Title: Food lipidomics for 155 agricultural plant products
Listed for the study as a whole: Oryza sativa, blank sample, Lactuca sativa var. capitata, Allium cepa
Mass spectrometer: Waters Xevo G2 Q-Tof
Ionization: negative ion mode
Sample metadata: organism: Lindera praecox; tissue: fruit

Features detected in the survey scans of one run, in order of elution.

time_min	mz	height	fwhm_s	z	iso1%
4.88	1593.270	5.2e2	5	-	-
4.88	1472.090	3.7e2	8	-	-
4.88	1343.933	3.4e2	9	-	-
4.90	1555.234	6.3e2	3	-	-
4.90	975.746	5.5e2	12	-	-
4.90	700.496	5.2e2	7	-	-
4.90	661.512	4.6e2	6	-	-
4.90	1344.953	3.8e2	10	-	-
4.90	320.717	3.3e2	5	-	-
4.91	793.438	6.2e2	5	-	-
4.91	1449.095	5.8e2	4	1	92
4.91	144.883	3.6e2	10	-	-
4.91	829.576	2.7e2	6	-	-
4.91	781.577	2.5e2	5	-	-
4.91	739.457	2.3e2	5	-	-
4.91	1391.946	1.6e2	3	-	-
4.92	691.438	3.9e2	4	-	-
4.92	875.583	2.9e2	3	-	-
4.94	1171.908	2.8e2	12	-	-
4.94	1475.090	2.7e2	5	-	-
4.95	793.397	3.3e2	6	-	-
4.96	788.619	7.0e2	7	1	70
4.96	1367.930	6.4e2	4	-	-
4.96	983.532	6.2e2	7	1	48
4.96	804.577	2.3e2	6	-	-
4.97	699.488	7.3e2	8	-	-
4.97	1493.105	4.6e2	6	1	43
4.97	647.456	3.9e2	7	-	-
4.97	896.597	3.6e2	5	-	-
4.97	868.600	1.8e2	5	-	-
4.99	485.276	4.4e2	7	-	-
4.99	1471.103	2.2e2	5	-	-
4.99	858.645	2.1e2	6	-	-
4.99	1001.753	1.5e2	5	-	-
5.00	758.462	3.8e2	6	-	-
5.00	1516.066	3.5e2	5	-	-
5.00	732.440	3.1e2	4	-	-
5.00	702.574	1.6e2	5	-	-
5.02	855.593	7.0e2	7	-	-
5.02	322.709	2.8e2	4	-	-
5.02	725.524	2.0e2	5	-	-
5.02	1370.957	2.0e2	7	-	-
5.02	868.619	4.9e2	3	-	-
5.02	1470.105	4.3e2	6	-	-
5.02	996.709	3.1e2	4	-	-
5.02	781.582	2.0e2	3	-	-
5.03	685.469	3.0e2	4	-	-
5.03	700.488	2.8e2	5	-	-
5.04	841.579	4.4e2	4	-	-
5.04	952.736	2.4e2	3	-	-
5.04	633.523	1.6e2	3	-	-
5.05	942.648	3.6e2	4	-	-
5.05	795.381	2.8e2	2	-	-
5.05	320.713	2.4e2	4	-	-
5.05	782.575	2.2e2	2	-	-
5.05	900.675	1.8e2	5	-	-
5.05	1345.947	1.7e2	11	-	-
5.05	815.575	1.6e2	5	-	-
5.05	989.650	6.4e2	3	-	-
5.05	239.054	2.1e2	4	-	-
5.06	109.037	7.4e2	4	-	-
5.06	1501.111	6.6e2	4	1	95
5.06	758.457	4.6e2	4	-	-
5.06	1525.141	4.2e2	6	1	83
5.07	772.578	2.2e2	6	-	-
5.07	797.407	2.1e2	4	-	-
5.08	1365.918	4.1e2	6	-	-
5.08	647.476	3.5e2	4	1	35
5.08	691.444	2.7e2	6	-	-
5.09	971.696	2.8e2	5	-	-
5.09	1344.929	2.3e2	5	-	-
5.10	756.447	3.1e2	5	-	-
5.11	144.883	3.8e2	9	-	-
5.11	1391.952	2.0e2	6	-	-
5.12	860.632	2.5e2	2	-	-
5.13	847.690	7.0e2	6	-	-
5.13	840.584	3.7e2	6	-	-
5.13	121.041	1.7e2	6	-	-
5.14	1366.921	5.5e2	5	1	114
5.14	978.759	2.6e2	4	-	-
5.14	761.634	2.4e2	4	-	-
5.14	703.579	2.2e2	5	-	-
5.14	769.378	1.6e2	4	-	-
5.15	771.404	3.8e2	4	-	-
5.15	626.553	3.6e2	4	-	-
5.15	890.558	3.4e2	6	-	-
5.15	676.561	2.1e2	4	-	-
5.15	641.603	1.5e2	3	-	-
5.16	1390.901	2.5e2	3	-	-
5.16	142.882	3.2e2	5	-	-
5.16	801.546	2.4e2	4	-	-
5.16	1487.109	2.2e2	5	-	-
5.16	1370.975	1.7e2	3	-	-
5.17	815.584	3.2e2	4	-	-
5.17	739.456	3.0e2	7	-	-
5.17	1365.931	2.5e2	3	-	-
5.18	792.612	5.4e2	3	-	-
5.18	1343.946	4.9e2	2	-	-
5.18	734.470	4.8e2	6	-	-
5.18	803.634	4.7e2	4	-	-
5.18	841.592	2.5e2	2	-	-
5.18	692.433	2.4e2	3	-	-
5.18	791.413	2.4e2	4	-	-
5.18	796.400	2.3e2	2	-	-
5.18	794.432	1.8e2	3	-	-
5.19	858.612	6.0e2	2	-	-
5.19	751.571	5.9e2	3	-	-
5.19	742.574	2.3e2	3	-	-
5.19	729.427	1.8e2	3	-	-
5.19	870.624	5.6e2	8	-	-
5.19	580.455	5.4e2	1	-	-
5.19	109.042	5.2e2	4	-	-
5.19	951.735	4.5e2	2	-	-
5.19	1389.915	1.7e2	3	-	-
5.19	1172.937	1.5e2	2	1	102
5.20	674.491	4.2e2	5	-	-
5.20	803.652	3.9e2	3	-	-
5.20	802.566	3.2e2	9	-	-
5.20	1369.950	2.8e2	5	1	134
5.20	1324.039	2.3e2	2	-	-
5.20	322.714	6.3e2	7	-	-
5.20	885.547	4.0e2	2	-	-
5.20	1367.942	3.9e2	8	-	-
5.21	810.647	6.2e2	2	1	64
5.21	758.453	5.8e2	5	-	-
5.21	977.747	4.1e2	7	-	-
5.21	1541.078	2.5e2	3	-	-
5.21	733.450	2.1e2	3	-	-
5.21	769.436	4.6e2	10	-	-
5.21	299.207	2.1e2	4	-	-
5.21	812.408	1.9e2	4	-	-
5.22	717.585	6.5e2	2	-	-
5.22	737.614	3.7e2	3	-	-
5.22	972.711	2.8e2	6	-	-
5.22	1169.891	2.3e2	2	-	-
5.23	700.508	4.1e2	3	-	-
5.23	1344.930	2.3e2	5	-	-
5.23	770.533	2.0e2	4	-	-
5.24	843.595	5.9e2	4	-	-
5.24	802.553	4.7e2	3	-	-
5.24	1198.926	2.4e2	3	-	-
5.25	769.583	2.9e2	3	-	-
5.25	945.635	2.6e2	2	-	-
5.25	571.484	5.6e2	3	1	30
5.25	769.571	5.1e2	5	-	-
5.25	954.535	4.3e2	2	1	49
5.25	731.436	1.8e2	3	-	-
5.26	100.936	7.1e2	6	-	-
5.26	136.053	4.3e2	4	-	-
5.26	700.495	3.4e2	3	-	-
5.26	948.707	3.0e2	3	-	-
5.26	956.558	2.7e2	6	-	-
5.26	758.478	2.6e2	2	-	-
5.26	324.717	2.3e2	5	-	-
5.27	927.701	6.3e2	5	1	69
5.27	685.477	4.3e2	5	-	-
5.27	982.518	3.4e2	5	-	-
5.27	902.698	2.2e2	4	-	-
5.27	885.527	2.1e2	3	-	-
5.27	286.765	1.6e2	4	-	-
5.27	699.502	6.6e2	6	-	-
5.27	1022.538	4.8e2	4	1	64
5.27	883.544	4.7e2	6	-	-
5.27	873.698	4.7e2	3	-	-
5.27	1001.699	4.5e2	3	-	-
5.27	770.578	4.3e2	5	-	-
5.27	1541.162	3.9e2	3	1	49
5.27	845.666	3.8e2	5	-	-
5.27	986.536	3.6e2	3	-	-
5.27	931.688	3.3e2	2	-	-
5.27	1518.116	3.1e2	3	-	-
5.27	978.737	2.4e2	6	-	-
5.28	1539.140	3.9e2	5	-	-
5.28	982.683	2.6e2	4	-	-
5.29	299.200	5.7e2	6	-	-
5.29	956.683	2.6e2	5	-	-
5.29	675.486	1.8e2	9	-	-
5.29	910.667	1.6e2	4	-	-
5.30	947.692	5.0e2	6	-	-
5.30	875.715	4.9e2	3	-	-
5.30	854.590	4.0e2	3	-	-
5.30	973.702	3.8e2	6	-	-
5.30	107.025	3.8e2	4	-	-
5.30	795.397	2.4e2	2	-	-
5.31	1538.118	4.8e2	2	-	-
5.31	1540.143	5.5e2	5	-	-
5.31	1004.649	5.1e2	4	-	-
5.31	144.881	4.2e2	3	-	-
5.31	870.612	4.0e2	3	-	-
5.31	774.638	3.9e2	3	-	-
5.31	1517.132	3.2e2	5	-	-
5.31	926.712	2.8e2	3	-	-
5.31	773.399	2.7e2	5	-	-
5.31	1003.776	2.6e2	4	-	-
5.31	756.436	1.9e2	2	-	-
5.31	930.681	1.6e2	3	-	-
5.32	785.601	4.3e2	6	-	-
5.33	844.613	4.1e2	3	-	-
5.33	771.386	3.1e2	3	-	-
5.33	914.701	3.1e2	5	-	-
